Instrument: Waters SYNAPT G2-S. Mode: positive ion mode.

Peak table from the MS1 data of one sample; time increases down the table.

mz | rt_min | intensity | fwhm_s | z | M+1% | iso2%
785.590 | 12.01 | 4.0e2 | 7 | - | - | -
301.074 | 12.01 | 4.0e2 | 13 | - | - | -
804.661 | 12.01 | 4.0e2 | 10 | - | - | -
700.523 | 12.01 | 3.6e2 | 17 | - | - | -
677.513 | 12.03 | 5.8e2 | 7 | - | - | -
628.551 | 12.03 | 5.7e2 | 12 | - | - | -
858.711 | 12.03 | 4.1e2 | 10 | - | - | -
556.443 | 12.03 | 3.6e2 | 21 | - | - | -
649.480 | 12.05 | 1.1e3 | 15 | - | - | -
843.694 | 12.05 | 8.5e2 | 12 | - | - | -
361.366 | 12.05 | 6.7e2 | 15 | - | - | -
510.328 | 12.05 | 4.6e2 | 24 | - | - | -
667.457 | 12.05 | 4.5e2 | 6 | - | - | -
684.576 | 12.05 | 4.0e2 | 37 | - | - | -
844.679 | 12.05 | 3.9e2 | 6 | - | - | -
735.536 | 12.05 | 3.8e2 | 33 | - | - | -
795.727 | 12.05 | 3.8e2 | 16 | - | - | -
875.696 | 12.05 | 3.6e2 | 61 | - | - | -
814.689 | 12.05 | 3.6e2 | 11 | - | - | -
829.663 | 12.06 | 9.1e2 | 17 | - | - | -
869.686 | 12.06 | 5.3e2 | 9 | - | - | -
751.571 | 12.08 | 1.2e3 | 14 | 2 | 105 | -
829.669 | 12.08 | 1.0e3 | 25 | - | - | -
719.528 | 12.08 | 5.9e2 | 14 | - | - | -
855.672 | 12.08 | 4.8e2 | 14 | - | - | -
651.480 | 12.08 | 4.4e2 | 13 | - | - | -
775.611 | 12.08 | 4.4e2 | 22 | - | - | -
829.720 | 12.08 | 4.1e2 | 9 | - | - | -
312.363 | 12.08 | 3.9e2 | 12 | - | - | -
719.519 | 12.10 | 9.6e2 | 33 | - | - | -
806.570 | 12.10 | 9.0e2 | 13 | 1 | 70 | -
633.502 | 12.10 | 5.4e2 | 10 | - | - | -
667.449 | 12.10 | 4.5e2 | 12 | - | - | -
849.773 | 12.10 | 4.3e2 | 28 | - | - | -
133.064 | 12.10 | 3.6e2 | 40 | - | - | -
123.045 | 12.10 | 3.6e2 | 57 | - | - | -
782.723 | 12.13 | 9.0e2 | 30 | - | - | -
820.738 | 12.13 | 8.3e2 | 32 | - | - | -
654.602 | 12.13 | 7.1e2 | 6 | - | - | -
768.708 | 12.13 | 7.0e2 | 15 | - | - | -
815.711 | 12.13 | 6.5e2 | 27 | 1 | 63 | -
701.537 | 12.13 | 6.0e2 | 12 | - | - | -
747.566 | 12.13 | 5.9e2 | 5 | - | - | -
822.742 | 12.13 | 5.7e2 | 9 | - | - | -
776.617 | 12.13 | 5.2e2 | 9 | - | - | -
875.787 | 12.13 | 4.7e2 | 25 | - | - | -
440.970 | 12.13 | 4.7e2 | 41 | - | - | -
577.438 | 12.13 | 4.6e2 | 8 | - | - | -
921.720 | 12.13 | 3.8e2 | 25 | - | - | -
721.523 | 12.13 | 3.6e2 | 18 | - | - | -
859.705 | 12.13 | 3.6e2 | 11 | - | - | -
864.686 | 12.13 | 3.5e2 | 17 | - | - | -
489.289 | 12.14 | 6.1e2 | 32 | - | - | -
689.494 | 12.14 | 4.6e2 | 18 | - | - | -
780.709 | 12.14 | 4.5e2 | 29 | - | - | -
382.996 | 12.16 | 7.4e2 | 47 | - | - | -
752.576 | 12.16 | 6.4e2 | 16 | - | - | -
557.408 | 12.16 | 5.0e2 | 12 | - | - | -
594.370 | 12.16 | 4.3e2 | 46 | - | - | -
908.700 | 12.16 | 4.2e2 | 12 | - | - | -
780.567 | 12.16 | 4.1e2 | 7 | - | - | -
462.952 | 12.16 | 4.0e2 | 46 | - | - | -
173.079 | 12.16 | 3.8e2 | 6 | - | - | -
773.665 | 12.18 | 4.6e2 | 31 | - | - | -
658.513 | 12.18 | 4.3e2 | 9 | - | - | -
905.690 | 12.18 | 3.9e2 | 24 | - | - | -
335.168 | 12.20 | 4.7e2 | 39 | - | - | -
668.621 | 12.20 | 4.0e2 | 4 | - | - | -
807.572 | 12.21 | 5.5e2 | 12 | - | - | -
473.309 | 12.21 | 5.4e2 | 43 | - | - | -
842.669 | 12.21 | 4.5e2 | 21 | - | - | -
702.536 | 12.21 | 3.9e2 | 29 | - | - | -
830.660 | 12.21 | 3.7e2 | 14 | - | - | -
756.554 | 12.21 | 3.7e2 | 33 | - | - | -
661.540 | 12.21 | 3.7e2 | 34 | - | - | -
778.574 | 12.23 | 3.1e3 | 27 | 1 | 43 | -
539.381 | 12.23 | 1.0e3 | 16 | 1 | 28 | -
717.505 | 12.23 | 9.2e2 | 14 | - | - | -
420.042 | 12.23 | 9.0e2 | 47 | 1 | 27 | -
689.478 | 12.23 | 8.2e2 | 11 | - | - | -
523.412 | 12.23 | 7.0e2 | 5 | - | - | -
340.085 | 12.23 | 6.6e2 | 34 | - | - | -
720.520 | 12.23 | 5.6e2 | 23 | - | - | -
367.020 | 12.23 | 5.5e2 | 21 | - | - | -
638.487 | 12.23 | 4.0e2 | 15 | - | - | -
673.502 | 12.25 | 3.8e2 | 9 | - | - | -
681.573 | 12.25 | 3.8e2 | 14 | 1 | 70 | -
250.178 | 12.25 | 3.7e2 | 49 | - | - | -
759.556 | 12.25 | 3.6e2 | 14 | - | - | -
701.530 | 12.26 | 5.3e2 | 25 | - | - | -
703.547 | 12.26 | 4.9e2 | 16 | - | - | -
898.770 | 12.26 | 4.9e2 | 20 | 1 | 88 | -
446.979 | 12.26 | 3.8e2 | 10 | - | - | -
867.692 | 12.26 | 3.8e2 | 16 | - | - | -
484.935 | 12.28 | 6.7e2 | 13 | - | - | -
804.592 | 12.28 | 5.1e2 | 38 | - | - | -
842.723 | 12.28 | 3.9e2 | 31 | - | - | -
398.970 | 12.28 | 3.5e2 | 34 | - | - | -
536.165 | 12.30 | 3.8e3 | 5 | 1 | 36 | 25
281.052 | 12.30 | 8.7e2 | 5 | - | - | -
